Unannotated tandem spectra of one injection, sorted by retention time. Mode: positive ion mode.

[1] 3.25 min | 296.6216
(112.054 m/z, 34)
(119.088 m/z, 33)
(120.081 m/z, 100)
(197.100 m/z, 33)
(202.971 m/z, 31)
(212.922 m/z, 34)
(222.080 m/z, 45)
(236.040 m/z, 35)
(236.086 m/z, 32)
(250.937 m/z, 39)

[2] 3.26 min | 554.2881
(120.080 m/z, 50)
(125.068 m/z, 47)
(129.104 m/z, 57)
(173.131 m/z, 89)
(189.087 m/z, 59)
(201.125 m/z, 100)
(270.149 m/z, 81)
(318.149 m/z, 60)
(336.169 m/z, 49)
(349.200 m/z, 43)

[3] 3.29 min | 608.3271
(217.079 m/z, 98)
(234.112 m/z, 100)
(398.653 m/z, 82)
(417.316 m/z, 71)
(430.243 m/z, 68)
(462.893 m/z, 73)
(493.127 m/z, 78)
(503.192 m/z, 68)
(506.993 m/z, 73)
(519.228 m/z, 70)

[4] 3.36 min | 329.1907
(120.079 m/z, 50)
(129.103 m/z, 100)
(237.099 m/z, 65)
(248.103 m/z, 40)
(254.968 m/z, 42)
(264.134 m/z, 53)
(272.887 m/z, 51)
(285.138 m/z, 50)
(308.100 m/z, 54)
(309.111 m/z, 46)

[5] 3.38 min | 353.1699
(110.072 m/z, 66)
(113.072 m/z, 38)
(120.081 m/z, 100)
(129.106 m/z, 34)
(160.044 m/z, 33)
(225.098 m/z, 35)
(231.107 m/z, 34)
(242.122 m/z, 33)
(276.049 m/z, 46)
(292.011 m/z, 27)

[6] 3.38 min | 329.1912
(129.101 m/z, 100)
(173.138 m/z, 54)
(185.041 m/z, 53)
(192.067 m/z, 58)
(234.122 m/z, 56)
(245.103 m/z, 52)
(256.993 m/z, 58)
(257.063 m/z, 54)
(262.931 m/z, 61)
(264.905 m/z, 82)

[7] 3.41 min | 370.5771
(110.073 m/z, 55)
(120.084 m/z, 66)
(157.112 m/z, 54)
(197.132 m/z, 50)
(284.128 m/z, 100)
(299.135 m/z, 56)
(307.689 m/z, 51)
(308.111 m/z, 62)
(331.247 m/z, 88)
(355.284 m/z, 63)

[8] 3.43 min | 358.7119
(120.081 m/z, 40)
(173.130 m/z, 100)
(201.124 m/z, 21)
(216.101 m/z, 17)
(237.136 m/z, 24)
(254.165 m/z, 44)
(281.068 m/z, 16)
(299.909 m/z, 18)
(321.904 m/z, 18)
(346.898 m/z, 17)

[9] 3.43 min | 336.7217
(110.076 m/z, 62)
(120.082 m/z, 46)
(129.105 m/z, 80)
(143.119 m/z, 70)
(215.142 m/z, 66)
(240.135 m/z, 100)
(278.895 m/z, 46)
(292.906 m/z, 51)
(294.901 m/z, 51)
(312.917 m/z, 77)

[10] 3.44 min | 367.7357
(157.135 m/z, 57)
(158.137 m/z, 27)
(185.128 m/z, 31)
(207.127 m/z, 28)
(208.130 m/z, 22)
(209.109 m/z, 26)
(235.123 m/z, 100)
(236.122 m/z, 32)
(306.161 m/z, 36)
(307.161 m/z, 28)

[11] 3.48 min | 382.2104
(120.084 m/z, 100)
(129.103 m/z, 89)
(141.105 m/z, 37)
(159.092 m/z, 44)
(186.125 m/z, 48)
(226.124 m/z, 53)
(270.181 m/z, 37)
(271.155 m/z, 53)
(303.202 m/z, 48)
(313.210 m/z, 39)

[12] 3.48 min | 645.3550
(120.081 m/z, 59)
(213.104 m/z, 53)
(213.161 m/z, 56)
(227.175 m/z, 82)
(302.150 m/z, 100)
(343.170 m/z, 61)
(495.273 m/z, 59)
(501.733 m/z, 57)
(510.252 m/z, 57)
(524.311 m/z, 54)

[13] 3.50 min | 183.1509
(97.969 m/z, 72)
(106.965 m/z, 100)
(115.970 m/z, 86)
(116.975 m/z, 72)
(124.973 m/z, 83)
(133.980 m/z, 89)
(134.946 m/z, 53)
(134.981 m/z, 49)
(142.985 m/z, 81)
(158.969 m/z, 89)

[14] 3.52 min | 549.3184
(120.081 m/z, 70)
(132.102 m/z, 100)
(229.155 m/z, 68)
(287.173 m/z, 73)
(414.289 m/z, 64)
(418.227 m/z, 87)
(418.720 m/z, 72)
(448.250 m/z, 64)
(496.486 m/z, 68)
(519.006 m/z, 95)

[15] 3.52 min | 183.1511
(97.959 m/z, 56)
(106.963 m/z, 97)
(115.970 m/z, 53)
(116.970 m/z, 87)
(133.979 m/z, 89)
(136.947 m/z, 76)
(140.962 m/z, 77)
(142.983 m/z, 86)
(150.955 m/z, 100)
(152.955 m/z, 52)

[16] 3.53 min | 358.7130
(120.081 m/z, 37)
(128.108 m/z, 24)
(173.132 m/z, 100)
(223.159 m/z, 24)
(254.164 m/z, 34)
(255.168 m/z, 24)
(260.918 m/z, 23)
(263.808 m/z, 21)
(300.902 m/z, 32)
(332.139 m/z, 20)

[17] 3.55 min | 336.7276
(132.105 m/z, 48)
(187.152 m/z, 52)
(197.108 m/z, 49)
(233.154 m/z, 48)
(294.911 m/z, 75)
(299.223 m/z, 100)
(312.918 m/z, 60)
(313.215 m/z, 56)
(327.261 m/z, 48)
(328.212 m/z, 49)

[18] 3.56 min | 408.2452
(104.054 m/z, 64)
(118.087 m/z, 60)
(120.079 m/z, 40)
(129.104 m/z, 77)
(197.162 m/z, 32)
(254.162 m/z, 34)
(293.162 m/z, 31)
(326.173 m/z, 100)
(367.245 m/z, 31)
(373.237 m/z, 33)

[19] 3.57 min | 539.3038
(120.080 m/z, 43)
(166.089 m/z, 49)
(267.134 m/z, 70)
(283.149 m/z, 37)
(413.243 m/z, 38)
(451.501 m/z, 41)
(480.482 m/z, 45)
(498.495 m/z, 100)
(507.499 m/z, 83)
(528.338 m/z, 43)

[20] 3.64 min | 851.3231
(229.156 m/z, 100)
(230.160 m/z, 28)
(531.279 m/z, 23)
(587.289 m/z, 23)
(688.979 m/z, 23)
(690.191 m/z, 25)
(765.144 m/z, 22)
(802.313 m/z, 21)
(849.043 m/z, 21)
(851.330 m/z, 66)

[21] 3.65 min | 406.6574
(120.080 m/z, 60)
(127.086 m/z, 67)
(130.048 m/z, 53)
(132.103 m/z, 94)
(217.089 m/z, 53)
(245.185 m/z, 70)
(294.188 m/z, 67)
(333.124 m/z, 53)
(350.115 m/z, 100)
(395.189 m/z, 65)

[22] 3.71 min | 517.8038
(120.081 m/z, 62)
(121.087 m/z, 40)
(173.130 m/z, 100)
(174.134 m/z, 35)
(201.087 m/z, 91)
(215.143 m/z, 40)
(277.121 m/z, 35)
(301.199 m/z, 40)
(383.277 m/z, 34)
(499.338 m/z, 47)

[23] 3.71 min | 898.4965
(101.106 m/z, 28)
(372.712 m/z, 31)
(439.246 m/z, 26)
(525.269 m/z, 25)
(526.122 m/z, 27)
(615.018 m/z, 28)
(754.447 m/z, 26)
(767.406 m/z, 66)
(846.123 m/z, 30)
(898.504 m/z, 100)

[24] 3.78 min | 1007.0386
(244.131 m/z, 58)
(648.358 m/z, 49)
(765.838 m/z, 66)
(793.315 m/z, 46)
(844.381 m/z, 43)
(877.661 m/z, 54)
(887.511 m/z, 46)
(944.004 m/z, 100)
(969.338 m/z, 55)
(984.641 m/z, 43)

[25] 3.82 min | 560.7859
(120.081 m/z, 31)
(132.102 m/z, 44)
(223.112 m/z, 42)
(231.172 m/z, 68)
(286.147 m/z, 30)
(380.150 m/z, 100)
(381.155 m/z, 37)
(398.174 m/z, 50)
(445.702 m/z, 35)
(483.206 m/z, 30)

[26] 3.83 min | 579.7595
(200.144 m/z, 34)
(281.178 m/z, 37)
(309.185 m/z, 33)
(359.144 m/z, 33)
(395.726 m/z, 34)
(413.710 m/z, 38)
(417.133 m/z, 34)
(456.467 m/z, 33)
(548.293 m/z, 34)
(579.764 m/z, 100)

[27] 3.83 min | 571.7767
(215.113 m/z, 59)
(231.174 m/z, 72)
(245.192 m/z, 57)
(251.111 m/z, 100)
(348.416 m/z, 66)
(405.733 m/z, 64)
(423.019 m/z, 58)
(456.697 m/z, 61)
(528.493 m/z, 86)
(568.715 m/z, 59)

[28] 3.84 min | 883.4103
(407.199 m/z, 100)
(480.229 m/z, 65)
(521.739 m/z, 67)
(577.013 m/z, 66)
(666.292 m/z, 70)
(789.933 m/z, 68)
(798.716 m/z, 65)
(861.160 m/z, 84)
(877.060 m/z, 69)
(880.145 m/z, 74)

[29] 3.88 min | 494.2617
(127.087 m/z, 90)
(155.083 m/z, 100)
(159.094 m/z, 59)
(166.090 m/z, 69)
(225.100 m/z, 75)
(390.175 m/z, 59)
(414.836 m/z, 60)
(424.714 m/z, 59)
(456.843 m/z, 63)
(465.651 m/z, 64)

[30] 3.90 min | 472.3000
(110.073 m/z, 68)
(132.103 m/z, 65)
(136.077 m/z, 54)
(215.145 m/z, 59)
(225.099 m/z, 100)
(348.160 m/z, 48)
(411.200 m/z, 69)
(411.228 m/z, 46)
(424.700 m/z, 61)
(462.739 m/z, 49)

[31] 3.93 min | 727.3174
(136.079 m/z, 42)
(155.081 m/z, 51)
(226.117 m/z, 32)
(263.144 m/z, 100)
(419.449 m/z, 34)
(424.228 m/z, 32)
(506.805 m/z, 32)
(569.242 m/z, 33)
(705.289 m/z, 35)
(727.317 m/z, 31)

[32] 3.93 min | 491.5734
(120.085 m/z, 66)
(127.087 m/z, 100)
(155.082 m/z, 50)
(213.158 m/z, 68)
(257.140 m/z, 51)
(263.142 m/z, 90)
(367.868 m/z, 55)
(431.679 m/z, 51)
(451.857 m/z, 51)
(453.072 m/z, 58)

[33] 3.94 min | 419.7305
(120.083 m/z, 49)
(132.107 m/z, 77)
(159.091 m/z, 100)
(170.064 m/z, 85)
(171.066 m/z, 78)
(227.157 m/z, 53)
(240.920 m/z, 66)
(255.159 m/z, 59)
(272.178 m/z, 88)
(392.663 m/z, 50)

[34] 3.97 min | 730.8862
(202.076 m/z, 56)
(226.126 m/z, 53)
(558.281 m/z, 54)
(570.307 m/z, 53)
(570.813 m/z, 82)
(585.323 m/z, 100)
(619.834 m/z, 60)
(649.281 m/z, 65)
(728.892 m/z, 71)
(729.373 m/z, 57)

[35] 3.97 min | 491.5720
(127.088 m/z, 46)
(132.114 m/z, 46)
(136.076 m/z, 100)
(229.162 m/z, 45)
(233.134 m/z, 53)
(245.136 m/z, 49)
(245.190 m/z, 60)
(328.850 m/z, 46)
(341.655 m/z, 41)
(440.135 m/z, 48)

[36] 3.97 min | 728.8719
(168.071 m/z, 63)
(271.190 m/z, 75)
(429.216 m/z, 83)
(434.288 m/z, 67)
(598.439 m/z, 74)
(600.861 m/z, 66)
(624.864 m/z, 73)
(669.652 m/z, 64)
(677.322 m/z, 63)
(728.874 m/z, 100)

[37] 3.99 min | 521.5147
(136.084 m/z, 45)
(141.103 m/z, 49)
(263.139 m/z, 58)
(264.148 m/z, 48)
(326.131 m/z, 45)
(395.489 m/z, 47)
(424.491 m/z, 45)
(428.835 m/z, 48)
(451.502 m/z, 62)
(498.491 m/z, 100)

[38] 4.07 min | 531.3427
(172.060 m/z, 45)
(187.148 m/z, 50)
(215.138 m/z, 100)
(315.152 m/z, 43)
(321.101 m/z, 48)
(361.135 m/z, 43)
(389.401 m/z, 43)
(435.343 m/z, 45)
(510.729 m/z, 71)
(519.002 m/z, 94)

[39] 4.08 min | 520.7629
(359.182 m/z, 24)
(395.468 m/z, 26)
(425.438 m/z, 28)
(433.489 m/z, 29)
(441.305 m/z, 25)
(450.496 m/z, 28)
(462.733 m/z, 31)
(485.747 m/z, 40)
(491.757 m/z, 25)
(520.768 m/z, 100)

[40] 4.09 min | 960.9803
(172.107 m/z, 41)
(195.113 m/z, 22)
(359.173 m/z, 32)
(430.249 m/z, 50)
(458.247 m/z, 100)
(459.240 m/z, 60)
(555.293 m/z, 34)
(670.373 m/z, 26)
(809.977 m/z, 28)
(910.935 m/z, 22)

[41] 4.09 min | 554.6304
(120.081 m/z, 50)
(132.107 m/z, 37)
(202.092 m/z, 53)
(230.085 m/z, 100)
(356.156 m/z, 38)
(363.161 m/z, 37)
(406.700 m/z, 40)
(426.830 m/z, 40)
(448.820 m/z, 39)
(520.000 m/z, 39)

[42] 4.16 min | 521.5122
(101.070 m/z, 59)
(370.897 m/z, 71)
(405.000 m/z, 57)
(433.488 m/z, 79)
(442.494 m/z, 100)
(445.962 m/z, 64)
(448.850 m/z, 99)
(451.488 m/z, 80)
(474.882 m/z, 61)
(498.487 m/z, 73)

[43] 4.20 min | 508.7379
(312.180 m/z, 72)
(354.674 m/z, 54)
(366.678 m/z, 37)
(378.169 m/z, 47)
(427.715 m/z, 50)
(478.201 m/z, 44)
(505.728 m/z, 100)
(506.229 m/z, 40)
(506.728 m/z, 38)
(507.227 m/z, 54)

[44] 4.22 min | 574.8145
(324.168 m/z, 14)
(381.913 m/z, 13)
(399.818 m/z, 15)
(455.201 m/z, 14)
(517.708 m/z, 16)
(522.258 m/z, 14)
(525.784 m/z, 23)
(526.770 m/z, 15)
(573.309 m/z, 14)
(574.809 m/z, 100)

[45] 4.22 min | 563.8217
(118.088 m/z, 57)
(268.177 m/z, 59)
(312.165 m/z, 100)
(314.170 m/z, 56)
(352.205 m/z, 66)
(372.850 m/z, 56)
(379.242 m/z, 62)
(388.897 m/z, 70)
(417.845 m/z, 56)
(442.485 m/z, 56)

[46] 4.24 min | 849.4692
(168.066 m/z, 25)
(231.167 m/z, 25)
(491.731 m/z, 29)
(565.317 m/z, 29)
(574.320 m/z, 41)
(576.282 m/z, 24)
(687.376 m/z, 25)
(782.422 m/z, 26)
(847.942 m/z, 26)
(849.469 m/z, 100)

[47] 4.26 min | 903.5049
(342.210 m/z, 43)
(472.171 m/z, 42)
(477.275 m/z, 53)
(588.347 m/z, 49)
(589.347 m/z, 45)
(621.401 m/z, 48)
(744.693 m/z, 45)
(773.164 m/z, 42)
(807.634 m/z, 49)
(903.498 m/z, 100)

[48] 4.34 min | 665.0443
(173.129 m/z, 100)
(201.126 m/z, 70)
(332.967 m/z, 23)
(352.724 m/z, 25)
(358.164 m/z, 22)
(429.297 m/z, 24)
(430.202 m/z, 25)
(552.333 m/z, 22)
(556.264 m/z, 22)
(580.738 m/z, 25)

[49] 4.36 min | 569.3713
(195.124 m/z, 32)
(215.143 m/z, 47)
(229.120 m/z, 46)
(229.155 m/z, 100)
(230.151 m/z, 45)
(356.242 m/z, 30)
(440.321 m/z, 56)
(476.571 m/z, 30)
(499.471 m/z, 31)
(525.802 m/z, 30)

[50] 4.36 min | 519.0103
(127.028 m/z, 45)
(344.213 m/z, 42)
(361.653 m/z, 52)
(428.131 m/z, 52)
(434.380 m/z, 45)
(442.505 m/z, 71)
(451.497 m/z, 52)
(480.486 m/z, 43)
(498.492 m/z, 84)
(507.507 m/z, 100)

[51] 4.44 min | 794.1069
(201.121 m/z, 41)
(263.142 m/z, 44)
(407.744 m/z, 100)
(408.243 m/z, 42)
(409.237 m/z, 57)
(411.753 m/z, 44)
(460.251 m/z, 43)
(489.775 m/z, 41)
(701.891 m/z, 55)
(730.667 m/z, 55)

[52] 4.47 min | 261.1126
(101.950 m/z, 49)
(115.968 m/z, 60)
(168.926 m/z, 35)
(173.929 m/z, 36)
(199.996 m/z, 45)
(200.927 m/z, 51)
(200.960 m/z, 48)
(220.939 m/z, 37)
(236.952 m/z, 100)
(240.964 m/z, 35)

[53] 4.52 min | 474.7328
(243.137 m/z, 18)
(334.887 m/z, 18)
(346.668 m/z, 22)
(379.249 m/z, 19)
(408.971 m/z, 17)
(418.188 m/z, 46)
(418.696 m/z, 34)
(453.733 m/z, 19)
(465.724 m/z, 17)
(474.732 m/z, 100)

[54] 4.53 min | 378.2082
(126.128 m/z, 38)
(225.905 m/z, 38)
(290.899 m/z, 53)
(294.908 m/z, 59)
(296.139 m/z, 45)
(312.912 m/z, 100)
(319.132 m/z, 38)
(330.921 m/z, 61)
(336.890 m/z, 39)
(358.890 m/z, 68)

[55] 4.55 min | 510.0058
(242.158 m/z, 81)
(335.944 m/z, 99)
(386.865 m/z, 96)
(388.900 m/z, 100)
(389.880 m/z, 81)
(392.309 m/z, 93)
(394.847 m/z, 91)
(400.905 m/z, 82)
(421.424 m/z, 81)
(436.955 m/z, 90)

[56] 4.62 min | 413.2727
(130.997 m/z, 30)
(274.896 m/z, 37)
(276.883 m/z, 30)
(292.901 m/z, 49)
(315.816 m/z, 34)
(316.860 m/z, 41)
(350.887 m/z, 37)
(352.874 m/z, 100)
(368.889 m/z, 46)
(370.881 m/z, 94)

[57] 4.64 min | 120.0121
(97.993 m/z, 45)
(103.056 m/z, 34)
(105.072 m/z, 43)
(106.065 m/z, 100)
(116.934 m/z, 47)
(116.969 m/z, 39)

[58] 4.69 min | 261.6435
(115.968 m/z, 27)
(134.977 m/z, 27)
(179.957 m/z, 27)
(200.928 m/z, 78)
(201.974 m/z, 28)
(218.937 m/z, 38)
(219.937 m/z, 40)
(230.936 m/z, 32)
(236.950 m/z, 100)
(237.952 m/z, 52)

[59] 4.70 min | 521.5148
(310.930 m/z, 63)
(367.898 m/z, 67)
(389.727 m/z, 64)
(418.879 m/z, 72)
(424.486 m/z, 70)
(434.834 m/z, 69)
(447.923 m/z, 80)
(451.506 m/z, 65)
(452.001 m/z, 66)
(480.489 m/z, 100)

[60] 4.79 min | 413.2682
(274.898 m/z, 60)
(310.917 m/z, 85)
(334.867 m/z, 100)
(335.878 m/z, 59)
(350.876 m/z, 84)
(352.872 m/z, 76)
(368.890 m/z, 79)
(370.888 m/z, 94)
(389.868 m/z, 58)
(406.909 m/z, 56)

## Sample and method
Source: Homo sapiens
Mass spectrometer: maXis
Preparation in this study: Sputum extracted sequentially with ethyl acetate then methanol, dried and redissolved in methanol. Bruker maXis qTOF, water/acetonitrile gradient with 0.1% formic acid, 840 s run, positive ion data-dependent MS/MS.
Material: sputum
Clinical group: cystic fibrosis
Method: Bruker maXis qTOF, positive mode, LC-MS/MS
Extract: ethyl acetate then methanol
Data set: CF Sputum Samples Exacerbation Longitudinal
